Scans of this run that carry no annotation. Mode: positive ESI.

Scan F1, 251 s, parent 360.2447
[97.063, 8];
[116.070, 11];
[122.059, 12];
[129.102, 17];
[130.086, 58];
[134.026, 8];
[139.086, 13];
[147.112, 73];
[151.086, 8];
[159.011, 13];
[168.137, 12];
[177.103, 42];
[186.149, 100];
[192.093, 12];
[196.095, 11];
[205.100, 14];
[214.144, 11];
[220.088, 38];
[221.094, 9];
[223.108, 50];
[224.110, 9];
[360.249, 17]

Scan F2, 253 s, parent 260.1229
[95.048, 16];
[103.053, 44];
[105.069, 34];
[120.080, 8];
[121.028, 51];
[129.102, 9];
[131.049, 100];
[132.051, 10];
[133.064, 5];
[139.038, 24];
[141.069, 7];
[141.102, 8];
[159.012, 5];
[177.024, 5];
[179.085, 8];
[191.085, 11];
[192.093, 10];
[192.996, 6];
[197.096, 7];
[220.089, 8];
[225.091, 10];
[243.101, 17]

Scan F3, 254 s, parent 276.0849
[104.051, 9];
[105.032, 9];
[110.059, 19];
[115.053, 8];
[122.059, 39];
[136.076, 19];
[138.091, 11];
[164.070, 47];
[170.063, 50];
[182.081, 17];
[190.079, 8];
[191.085, 58];
[192.093, 100];
[202.077, 23];
[203.085, 33];
[204.093, 14];
[205.100, 14];
[210.076, 19];
[212.074, 45];
[219.080, 9];
[220.088, 100];
[230.084, 12]

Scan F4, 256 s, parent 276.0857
[103.053, 10];
[107.048, 6];
[115.054, 6];
[120.080, 7];
[122.060, 13];
[136.074, 10];
[164.070, 18];
[170.063, 18];
[190.077, 7];
[191.086, 64];
[192.093, 89];
[192.994, 6];
[202.078, 23];
[203.086, 28];
[204.093, 11];
[205.101, 13];
[210.076, 7];
[212.074, 13];
[219.079, 8];
[220.088, 100];
[230.084, 6];
[235.112, 10]

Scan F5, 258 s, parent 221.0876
[107.024, 7];
[109.074, 10];
[117.067, 10];
[119.049, 7];
[120.080, 6];
[121.077, 7];
[123.092, 6];
[141.022, 8];
[147.055, 7];
[147.091, 8];
[159.012, 20];
[159.034, 6];
[162.089, 16];
[163.094, 7];
[165.070, 13];
[177.023, 12];
[177.139, 11];
[189.069, 19];
[190.077, 26];
[191.085, 100];
[192.092, 36];
[193.094, 8]

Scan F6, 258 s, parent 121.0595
[95.049, 18];
[102.046, 9];
[103.053, 100];
[105.044, 21]

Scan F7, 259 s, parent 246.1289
[95.048, 10];
[97.028, 17];
[97.967, 8];
[98.060, 5];
[103.052, 5];
[105.070, 5];
[110.059, 14];
[111.067, 10];
[112.111, 5];
[113.061, 5];
[115.038, 11];
[115.052, 5];
[117.054, 8];
[120.081, 11];
[124.037, 5];
[124.077, 8];
[130.085, 10];
[138.093, 5];
[140.106, 100];
[141.109, 8];
[180.103, 7];
[198.111, 5]

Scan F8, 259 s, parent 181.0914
[98.018, 21];
[101.002, 47];
[103.053, 21];
[104.049, 16];
[109.074, 16];
[115.054, 100];
[120.080, 17];
[121.076, 47];
[122.085, 22];
[123.090, 16];
[124.062, 19];
[133.074, 27];
[135.090, 82];
[136.098, 37];
[137.072, 15];
[140.049, 18];
[151.087, 22];
[152.094, 27];
[159.013, 31];
[165.104, 20];
[167.060, 15];
[179.153, 24]

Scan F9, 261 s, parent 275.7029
[95.059, 7];
[100.111, 14];
[112.086, 21];
[114.091, 100];
[115.093, 5];
[121.063, 3];
[134.026, 5];
[134.956, 3];
[142.086, 66];
[143.090, 6];
[181.109, 4];
[185.164, 8];
[192.093, 7];
[196.134, 3];
[203.085, 3];
[205.102, 6];
[213.160, 29];
[214.162, 3];
[220.088, 23];
[225.171, 16];
[227.176, 3];
[235.111, 4]

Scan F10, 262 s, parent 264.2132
[100.075, 4];
[114.091, 100];
[115.094, 9];
[120.080, 2];
[121.063, 4];
[142.086, 56];
[143.089, 3];
[150.129, 16];
[185.165, 17];
[186.169, 2];
[192.093, 8];
[192.995, 3];
[196.132, 3];
[202.191, 15];
[213.160, 29];
[214.164, 5];
[217.076, 4];
[220.088, 11];
[221.091, 3];
[222.057, 3];
[245.129, 3];
[262.097, 20]

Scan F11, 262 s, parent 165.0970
[96.042, 100];
[98.058, 15];
[101.003, 19];
[103.054, 59];
[105.044, 32];
[106.971, 15];
[110.059, 23];
[111.009, 15];
[116.967, 18];
[119.062, 18];
[120.081, 85];
[121.062, 22];
[122.082, 41];
[130.029, 18];
[134.084, 28];
[136.076, 76];
[137.106, 49];
[138.088, 41];
[140.019, 16];
[148.077, 24];
[149.106, 20];
[159.012, 23]

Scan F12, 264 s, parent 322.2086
[97.028, 6];
[103.053, 3];
[110.061, 8];
[120.079, 6];
[125.026, 3];
[129.102, 3];
[134.980, 4];
[136.074, 5];
[139.086, 100];
[140.090, 10];
[146.058, 3];
[151.087, 8];
[162.092, 4];
[162.975, 3];
[173.094, 8];
[175.121, 4];
[183.066, 3];
[186.103, 3];
[191.118, 17];
[198.112, 7];
[234.105, 15];
[244.118, 3]

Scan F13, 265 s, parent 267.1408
[97.968, 5];
[100.075, 4];
[114.090, 100];
[115.094, 7];
[129.103, 10];
[130.065, 5];
[137.071, 7];
[142.085, 54];
[143.088, 8];
[150.130, 24];
[176.054, 5];
[185.165, 14];
[196.133, 5];
[202.192, 11];
[213.160, 25];
[214.164, 8];
[220.089, 9];
[221.094, 13];
[221.128, 4];
[222.059, 7];
[263.100, 5];
[264.111, 7]

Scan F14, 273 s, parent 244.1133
[96.044, 28];
[96.080, 8];
[110.060, 14];
[110.095, 8];
[111.043, 14];
[112.051, 10];
[113.058, 14];
[115.038, 6];
[119.072, 5];
[120.080, 6];
[124.076, 10];
[128.070, 10];
[129.055, 12];
[134.096, 51];
[135.099, 7];
[138.091, 100];
[139.095, 9];
[152.106, 26];
[170.118, 5];
[180.102, 71];
[181.104, 9];
[198.112, 18]

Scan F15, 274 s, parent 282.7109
[100.111, 18];
[112.086, 9];
[114.090, 14];
[120.080, 83];
[121.083, 6];
[128.106, 20];
[142.086, 10];
[156.101, 12];
[162.091, 23];
[166.086, 45];
[191.085, 8];
[192.093, 33];
[193.097, 7];
[203.086, 12];
[204.092, 5];
[205.101, 18];
[208.097, 9];
[220.088, 100];
[221.092, 25];
[225.171, 6];
[227.175, 8];
[235.111, 13]

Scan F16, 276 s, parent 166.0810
[102.046, 3];
[103.053, 69];
[104.057, 9];
[105.044, 5];
[107.048, 3];
[118.064, 3];
[119.072, 3];
[120.080, 100];
[121.084, 13]

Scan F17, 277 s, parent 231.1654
[95.050, 44];
[101.999, 33];
[109.990, 31];
[119.059, 65];
[127.048, 42];
[127.075, 28];
[130.065, 90];
[132.102, 59];
[144.081, 51];
[155.060, 34];
[156.080, 45];
[164.072, 40];
[168.080, 38];
[176.058, 37];
[181.098, 52];
[185.070, 37];
[192.093, 27];
[202.078, 100];
[203.083, 49];
[204.094, 28];
[212.042, 32];
[219.076, 30]

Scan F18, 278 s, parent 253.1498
[96.043, 4];
[110.059, 26];
[111.091, 4];
[122.059, 4];
[139.086, 100];
[140.089, 8];
[165.066, 12]

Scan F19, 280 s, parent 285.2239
[95.059, 4];
[100.111, 15];
[112.086, 10];
[114.090, 100];
[115.094, 8];
[120.080, 4];
[128.106, 9];
[141.113, 5];
[142.086, 69];
[143.090, 4];
[156.102, 5];
[185.165, 11];
[192.093, 6];
[193.097, 7];
[213.159, 18];
[220.088, 14];
[221.092, 34];
[222.095, 4];
[225.172, 4];
[227.184, 9];
[244.213, 35];
[245.217, 5]

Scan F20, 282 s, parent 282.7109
[100.111, 15];
[112.086, 21];
[114.090, 94];
[115.094, 6];
[128.106, 13];
[130.064, 6];
[142.086, 62];
[143.090, 6];
[156.101, 9];
[185.165, 7];
[191.085, 8];
[192.093, 35];
[193.098, 5];
[203.086, 13];
[205.101, 16];
[213.160, 23];
[220.088, 100];
[221.092, 21];
[227.177, 7];
[235.112, 12];
[239.186, 8];
[244.214, 7]

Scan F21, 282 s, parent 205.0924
[103.053, 31];
[115.053, 20];
[117.058, 13];
[118.064, 51];
[120.080, 100];
[121.076, 9];
[127.054, 8];
[128.060, 8];
[130.064, 50];
[132.080, 12];
[134.095, 6];
[135.090, 9];
[142.041, 6];
[142.065, 10];
[143.072, 16];
[144.080, 11];
[146.060, 21];
[155.061, 9];
[170.059, 7];
[190.079, 6];
[202.078, 15];
[203.085, 16]

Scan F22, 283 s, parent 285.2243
[95.059, 8];
[100.111, 27];
[112.086, 25];
[114.091, 100];
[115.094, 5];
[128.106, 26];
[130.064, 29];
[142.086, 59];
[143.089, 5];
[156.101, 14];
[185.164, 7];
[192.093, 8];
[193.097, 10];
[206.104, 4];
[213.159, 19];
[220.088, 18];
[221.092, 25];
[222.095, 5];
[225.171, 6];
[227.176, 8];
[239.186, 11];
[244.213, 10]

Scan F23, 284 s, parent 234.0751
[95.048, 42];
[96.079, 10];
[98.095, 60];
[99.025, 16];
[101.041, 64];
[102.000, 10];
[104.016, 23];
[107.012, 9];
[109.028, 12];
[113.059, 47];
[116.106, 9];
[120.079, 12];
[126.054, 12];
[126.091, 100];
[129.025, 12];
[137.023, 93];
[158.064, 36];
[160.079, 19];
[172.097, 22];
[174.058, 12];
[188.073, 24];
[191.118, 12]

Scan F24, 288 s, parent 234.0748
[95.048, 36];
[98.095, 60];
[99.025, 12];
[101.041, 69];
[102.000, 8];
[104.015, 21];
[108.078, 7];
[110.071, 8];
[113.059, 42];
[114.054, 14];
[116.106, 7];
[126.054, 9];
[126.090, 100];
[127.094, 8];
[129.023, 18];
[137.023, 22];
[158.063, 42];
[159.067, 7];
[160.078, 17];
[172.097, 25];
[174.057, 9];
[188.073, 12]

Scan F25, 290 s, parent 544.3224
[99.091, 47];
[126.102, 15];
[128.107, 9];
[129.101, 14];
[133.083, 10];
[141.113, 13];
[181.143, 16];
[195.150, 9];
[212.176, 10];
[215.132, 8];
[258.135, 12];
[294.227, 8];
[367.271, 37];
[368.274, 9];
[409.291, 100];
[410.296, 23];
[466.351, 47];
[467.353, 13];
[500.338, 10];
[541.262, 22];
[541.394, 9];
[544.327, 74]

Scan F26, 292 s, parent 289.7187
[95.059, 5];
[100.074, 3];
[100.111, 100];
[101.114, 7];
[110.070, 4];
[112.087, 17];
[114.090, 28];
[128.106, 93];
[129.109, 6];
[131.128, 4];
[141.113, 3];
[142.086, 23];
[156.102, 48];
[157.105, 5];
[170.097, 4];
[185.165, 9];
[199.180, 5];
[213.159, 6];
[227.177, 21];
[239.187, 8];
[244.213, 32];
[245.215, 5]

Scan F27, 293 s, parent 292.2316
[95.059, 6];
[100.111, 100];
[101.115, 5];
[112.086, 14];
[114.091, 29];
[128.106, 90];
[129.110, 6];
[141.113, 4];
[142.086, 24];
[144.080, 3];
[156.102, 45];
[157.104, 4];
[170.096, 6];
[185.165, 7];
[199.180, 5];
[213.160, 8];
[227.176, 23];
[228.182, 4];
[239.186, 10];
[244.213, 34];
[245.217, 5];
[292.236, 2]

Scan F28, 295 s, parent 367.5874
[95.084, 47];
[104.051, 28];
[110.070, 33];
[129.101, 74];
[134.027, 63];
[134.976, 29];
[165.102, 30];
[191.124, 28];
[241.113, 68];
[293.977, 30];
[306.159, 36];
[315.233, 29];
[338.745, 28];
[346.255, 30];
[353.151, 37];
[356.827, 28];
[360.258, 44];
[364.271, 53];
[364.943, 100];
[365.108, 31];
[365.279, 29];
[365.962, 42]

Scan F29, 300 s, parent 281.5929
[95.084, 8];
[97.100, 4];
[100.111, 9];
[109.064, 4];
[109.100, 5];
[123.116, 3];
[126.091, 10];
[129.102, 4];
[130.065, 13];
[192.093, 13];
[193.098, 3];
[203.085, 9];
[204.092, 3];
[205.101, 22];
[206.105, 4];
[220.088, 100];
[221.092, 17];
[231.081, 3];
[235.112, 20];
[236.116, 4];
[239.119, 4];
[263.107, 7]

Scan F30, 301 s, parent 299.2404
[95.085, 2];
[100.111, 100];
[101.114, 8];
[112.086, 4];
[114.091, 6];
[128.106, 26];
[129.108, 2];
[142.086, 5];
[153.066, 3];
[156.102, 16];
[157.105, 2];
[199.181, 3];
[220.089, 3];
[227.176, 9];
[244.214, 11];
[245.216, 2]

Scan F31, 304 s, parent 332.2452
[95.059, 8];
[112.086, 37];
[114.090, 94];
[115.094, 7];
[142.086, 100];
[143.089, 8];
[150.129, 6];
[161.046, 3];
[185.165, 16];
[189.040, 10];
[196.133, 16];
[213.160, 30];
[214.162, 5];
[220.168, 12];
[225.171, 22];
[226.174, 4];
[227.175, 7];
[255.170, 7];
[276.711, 4];
[326.244, 41];
[327.247, 7];
[332.249, 4]

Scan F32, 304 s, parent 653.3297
[99.044, 2];
[110.071, 3];
[129.103, 6];
[133.085, 5];
[136.075, 1];
[156.064, 1];
[173.078, 1];
[177.113, 2];
[255.114, 2];
[257.196, 2];
[281.117, 1];
[282.120, 1];
[337.142, 2];
[358.190, 1];
[362.281, 2];
[400.795, 1];
[532.892, 1];
[533.399, 2];
[534.421, 2];
[539.909, 2];
[554.403, 1];
[653.335, 100]

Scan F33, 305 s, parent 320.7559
[100.075, 5];
[110.070, 4];
[114.091, 78];
[142.086, 69];
[143.089, 7];
[150.129, 56];
[164.128, 5];
[185.165, 38];
[186.168, 4];
[196.133, 52];
[197.137, 6];
[202.191, 62];
[203.194, 8];
[213.160, 56];
[214.163, 8];
[220.168, 100];
[227.176, 8];
[255.171, 5];
[276.710, 33];
[277.210, 9];
[318.165, 12];
[318.667, 4]

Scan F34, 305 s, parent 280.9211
[95.084, 4];
[100.111, 14];
[109.101, 5];
[114.090, 6];
[115.086, 4];
[128.107, 3];
[129.102, 15];
[142.086, 4];
[166.086, 11];
[192.093, 14];
[193.098, 3];
[203.085, 8];
[205.101, 21];
[206.105, 4];
[220.088, 100];
[221.092, 17];
[227.176, 3];
[231.080, 4];
[235.112, 21];
[236.117, 3];
[257.197, 6];
[263.108, 6]

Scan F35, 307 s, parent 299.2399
[100.111, 100];
[101.114, 7];
[112.086, 3];
[114.090, 20];
[120.080, 3];
[128.106, 66];
[129.108, 5];
[131.129, 4];
[141.113, 6];
[142.086, 15];
[153.065, 2];
[156.102, 34];
[157.105, 3];
[185.165, 2];
[199.180, 6];
[213.159, 3];
[227.180, 5];
[241.193, 8];
[244.213, 25];
[245.216, 4];
[258.229, 19];
[259.233, 3]

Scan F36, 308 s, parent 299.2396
[100.075, 2];
[100.111, 100];
[101.114, 7];
[112.086, 7];
[114.091, 12];
[128.106, 79];
[129.108, 7];
[131.129, 4];
[141.113, 5];
[142.086, 10];
[156.101, 43];
[157.105, 4];
[185.165, 7];
[199.181, 4];
[213.159, 4];
[227.176, 13];
[239.185, 4];
[241.198, 5];
[244.213, 10];
[258.229, 40];
[259.232, 5]

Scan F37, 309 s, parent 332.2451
[95.059, 6];
[105.069, 4];
[112.086, 39];
[114.091, 75];
[115.094, 6];
[120.080, 5];
[142.086, 100];
[143.089, 8];
[150.129, 5];
[185.164, 17];
[196.133, 12];
[213.160, 31];
[214.164, 5];
[220.168, 14];
[225.171, 26];
[226.174, 4];
[227.175, 8];
[255.170, 8];
[276.709, 7];
[326.243, 36];
[327.246, 7];
[332.250, 4]

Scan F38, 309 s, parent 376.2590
[95.084, 3];
[109.100, 4];
[115.086, 3];
[123.116, 2];
[129.102, 11];
[130.105, 1];
[134.027, 1];
[257.198, 3];
[280.205, 2];
[295.862, 1];
[301.871, 2];
[343.253, 2];
[348.928, 7];
[349.261, 6];
[354.931, 10];
[355.264, 7];
[364.920, 1];
[369.773, 2];
[370.260, 15];
[370.927, 5];
[371.262, 2];
[376.264, 100]

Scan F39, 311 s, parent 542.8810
[115.089, 7];
[129.101, 19];
[151.084, 9];
[191.092, 7];
[198.186, 7];
[220.088, 8];
[257.198, 15];
[258.138, 7];
[263.092, 10];
[299.109, 30];
[299.142, 12];
[356.271, 13];
[360.946, 24];
[361.284, 7];
[362.268, 7];
[376.262, 11];
[378.286, 6];
[385.292, 11];
[402.274, 7];
[539.900, 7];
[540.914, 100];
[542.886, 88]

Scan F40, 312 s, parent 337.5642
[95.059, 10];
[100.111, 57];
[112.086, 89];
[114.091, 57];
[128.106, 58];
[133.085, 12];
[142.086, 100];
[144.077, 12];
[156.102, 75];
[166.090, 10];
[167.045, 13];
[185.165, 37];
[210.148, 33];
[213.160, 59];
[223.107, 13];
[225.171, 55];
[227.175, 39];
[241.191, 20];
[269.186, 13];
[283.718, 34];
[326.242, 69];
[327.247, 11]

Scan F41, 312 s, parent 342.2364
[100.111, 43];
[112.086, 70];
[114.091, 53];
[128.106, 45];
[142.086, 100];
[153.101, 12];
[156.102, 62];
[185.165, 28];
[210.149, 27];
[213.159, 55];
[225.171, 49];
[227.175, 33];
[241.191, 13];
[269.187, 12];
[283.717, 19];
[326.244, 56];
[327.247, 13];
[339.257, 33];
[339.759, 26];
[340.178, 69];
[340.260, 33];
[340.680, 28]

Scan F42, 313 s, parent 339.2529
[95.059, 13];
[100.111, 40];
[112.086, 63];
[114.090, 97];
[115.094, 6];
[128.106, 50];
[142.086, 100];
[143.089, 8];
[150.129, 7];
[156.101, 45];
[185.164, 22];
[199.180, 6];
[210.149, 20];
[213.160, 41];
[225.171, 38];
[227.175, 33];
[241.191, 8];
[269.186, 7];
[283.718, 10];
[326.243, 36];
[327.247, 6];
[339.258, 7]

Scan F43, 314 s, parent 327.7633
[100.111, 100];
[101.114, 6];
[114.090, 42];
[128.106, 13];
[142.086, 37];
[150.129, 24];
[156.101, 12];
[157.137, 13];
[185.164, 20];
[196.133, 13];
[199.180, 10];
[202.191, 43];
[203.194, 5];
[210.149, 26];
[211.152, 4];
[213.160, 27];
[214.163, 4];
[227.175, 61];
[228.178, 5];
[283.717, 20];
[284.219, 6];
[326.243, 65]

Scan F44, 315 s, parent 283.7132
[95.084, 6];
[100.111, 4];
[104.052, 5];
[109.100, 3];
[115.086, 4];
[120.080, 3];
[129.102, 20];
[138.091, 9];
[151.086, 4];
[165.102, 12];
[166.086, 28];
[191.086, 5];
[192.093, 34];
[193.097, 5];
[203.085, 15];
[204.093, 4];
[205.101, 16];
[220.088, 100];
[221.092, 17];
[231.081, 4];
[235.112, 15];
[257.197, 3]

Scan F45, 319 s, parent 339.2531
[95.059, 8];
[100.111, 44];
[112.086, 43];
[114.090, 75];
[115.094, 5];
[128.106, 27];
[142.086, 100];
[143.089, 7];
[156.101, 23];
[157.137, 4];
[185.165, 18];
[196.133, 8];
[199.181, 5];
[210.149, 10];
[213.160, 24];
[225.171, 25];
[227.176, 34];
[244.213, 6];
[255.170, 7];
[283.718, 7];
[326.244, 20];
[339.257, 6]

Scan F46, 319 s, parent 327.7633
[100.111, 100];
[101.114, 8];
[114.090, 32];
[128.106, 15];
[142.086, 34];
[150.129, 9];
[156.102, 12];
[157.137, 22];
[185.165, 21];
[196.133, 15];
[199.180, 7];
[202.191, 43];
[203.194, 5];
[210.149, 24];
[211.152, 3];
[213.160, 23];
[220.168, 4];
[227.176, 72];
[228.178, 5];
[283.718, 22];
[284.219, 7];
[326.244, 23]

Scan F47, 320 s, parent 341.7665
[95.059, 8];
[100.111, 43];
[112.086, 42];
[114.090, 81];
[115.094, 5];
[128.106, 26];
[142.086, 100];
[143.089, 7];
[156.101, 22];
[185.165, 20];
[196.133, 9];
[210.149, 9];
[213.160, 26];
[225.171, 21];
[227.175, 30];
[239.187, 6];
[244.213, 6];
[255.170, 7];
[283.717, 7];
[326.244, 24];
[339.258, 6];
[340.259, 29]

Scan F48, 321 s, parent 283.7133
[95.085, 5];
[104.052, 3];
[109.100, 4];
[115.053, 2];
[126.091, 3];
[129.102, 21];
[191.085, 5];
[192.093, 32];
[193.097, 6];
[202.077, 3];
[203.085, 14];
[204.092, 5];
[205.101, 15];
[205.134, 2];
[206.105, 3];
[219.080, 3];
[220.088, 100];
[221.092, 17];
[231.080, 3];
[235.111, 13];
[257.198, 4];
[263.107, 3]

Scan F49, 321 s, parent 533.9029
[119.084, 2];
[129.102, 5];
[192.100, 3];
[236.126, 56];
[237.129, 3];
[257.197, 4];
[258.133, 10];
[280.116, 100];
[281.119, 8];
[378.285, 4];
[378.787, 3];
[524.903, 4];
[525.397, 3];
[533.908, 94]

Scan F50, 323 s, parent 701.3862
[129.102, 52];
[133.086, 14];
[177.112, 15];
[224.204, 19];
[258.134, 29];
[339.255, 32];
[539.907, 40];
[540.409, 14];
[540.913, 15];
[546.919, 23];
[547.417, 16];
[555.895, 83];
[556.394, 75];
[556.896, 37];
[562.900, 37];
[563.405, 29];
[571.907, 14];
[572.907, 19];
[574.873, 13];
[575.372, 20];
[697.360, 19];
[701.390, 100]

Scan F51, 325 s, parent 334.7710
[100.111, 100];
[101.114, 6];
[112.086, 3];
[114.090, 12];
[128.106, 15];
[142.086, 11];
[156.101, 12];
[157.137, 12];
[185.165, 7];
[199.180, 5];
[202.191, 21];
[203.195, 3];
[210.149, 10];
[213.160, 8];
[224.164, 8];
[227.175, 10];
[234.183, 21];
[290.725, 10];
[291.227, 4];
[326.244, 2]

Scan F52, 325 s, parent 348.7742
[95.059, 8];
[100.111, 93];
[112.086, 41];
[114.091, 86];
[128.106, 100];
[129.109, 8];
[142.086, 88];
[156.102, 82];
[157.105, 7];
[185.165, 30];
[199.181, 11];
[210.149, 14];
[213.160, 34];
[225.171, 26];
[227.176, 26];
[234.184, 11];
[244.213, 31];
[269.186, 12];
[290.725, 7];
[326.244, 15];
[340.259, 40];
[348.779, 10]

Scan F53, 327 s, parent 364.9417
[95.085, 21];
[97.100, 11];
[102.066, 11];
[104.052, 12];
[109.100, 18];
[114.090, 11];
[129.102, 100];
[133.085, 23];
[142.086, 20];
[169.061, 32];
[187.108, 17];
[257.197, 24];
[294.892, 15];
[310.273, 14];
[314.134, 21];
[357.939, 15];
[358.942, 20];
[359.272, 12];
[360.926, 19];
[361.260, 12];
[362.775, 12];
[364.946, 94]

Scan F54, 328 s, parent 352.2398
[100.111, 23];
[114.091, 42];
[128.106, 19];
[141.113, 9];
[142.086, 71];
[143.089, 6];
[156.102, 26];
[185.165, 26];
[199.180, 15];
[213.160, 30];
[227.177, 21];
[244.213, 38];
[245.216, 5];
[255.171, 5];
[269.186, 5];
[326.244, 28];
[327.247, 5];
[340.260, 40];
[341.263, 8];
[348.779, 100];
[349.280, 35];
[349.781, 13]

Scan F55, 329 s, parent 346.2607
[95.059, 7];
[100.111, 90];
[112.086, 42];
[114.091, 84];
[128.106, 60];
[142.086, 100];
[143.089, 8];
[156.102, 56];
[185.165, 18];
[199.181, 16];
[210.149, 13];
[213.160, 18];
[225.171, 20];
[227.176, 36];
[234.183, 9];
[239.187, 9];
[241.191, 10];
[244.213, 22];
[290.725, 8];
[326.244, 11];
[340.260, 41];
[341.263, 8]

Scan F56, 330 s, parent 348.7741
[95.059, 7];
[100.111, 94];
[112.086, 37];
[114.090, 85];
[128.106, 60];
[142.086, 100];
[143.089, 8];
[156.101, 51];
[185.165, 18];
[199.180, 16];
[210.149, 13];
[213.160, 19];
[225.171, 16];
[227.176, 35];
[234.184, 8];
[239.187, 8];
[241.191, 8];
[244.213, 24];
[326.244, 10];
[340.260, 40];
[341.263, 7];
[348.778, 9]

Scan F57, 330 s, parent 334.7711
[100.111, 100];
[101.114, 6];
[114.091, 15];
[128.106, 13];
[142.086, 16];
[150.129, 3];
[156.102, 10];
[157.137, 9];
[164.145, 5];
[185.165, 5];
[196.133, 5];
[199.180, 9];
[202.191, 18];
[210.149, 15];
[213.160, 6];
[216.207, 8];
[224.165, 3];
[227.175, 24];
[234.183, 23];
[290.726, 13];
[291.227, 4];
[326.243, 9]

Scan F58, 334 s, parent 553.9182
[129.102, 9];
[133.085, 1];
[257.197, 3];
[266.085, 1];
[310.274, 2];
[359.277, 1];
[364.947, 5];
[365.281, 4];
[369.952, 3];
[370.287, 1];
[378.285, 1];
[385.292, 5];
[385.795, 2];
[441.836, 1];
[544.919, 2];
[545.414, 2];
[545.913, 1];
[546.915, 3];
[547.418, 2];
[547.919, 1];
[551.293, 1];
[553.924, 100]

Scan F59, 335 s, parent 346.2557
[100.111, 95];
[112.086, 60];
[114.091, 42];
[128.106, 38];
[142.086, 100];
[143.089, 8];
[156.101, 63];
[185.165, 29];
[199.180, 15];
[210.149, 18];
[213.159, 31];
[225.171, 12];
[227.175, 60];
[239.186, 34];
[241.191, 17];
[244.214, 8];
[269.186, 10];
[290.726, 26];
[291.227, 9];
[326.244, 26];
[340.259, 77];
[341.262, 14]

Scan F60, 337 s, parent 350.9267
[100.111, 100];
[112.086, 34];
[114.091, 27];
[128.106, 53];
[142.086, 48];
[156.102, 79];
[157.105, 6];
[185.165, 13];
[199.181, 20];
[210.149, 7];
[213.160, 13];
[224.165, 7];
[225.171, 27];
[227.176, 29];
[241.191, 31];
[244.213, 19];
[269.186, 11];
[297.733, 13];
[326.243, 8];
[340.260, 26];
[348.779, 19];
[349.280, 8]

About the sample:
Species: Photorhabdus or Xenorhabdus
Mass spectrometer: impact
Preparation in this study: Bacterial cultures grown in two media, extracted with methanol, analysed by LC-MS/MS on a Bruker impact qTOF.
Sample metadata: method: Bruker impact qTOF LC-MS/MS; extract: methanol; material: bacterial culture extract
Data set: PhotoXeno Thai screen
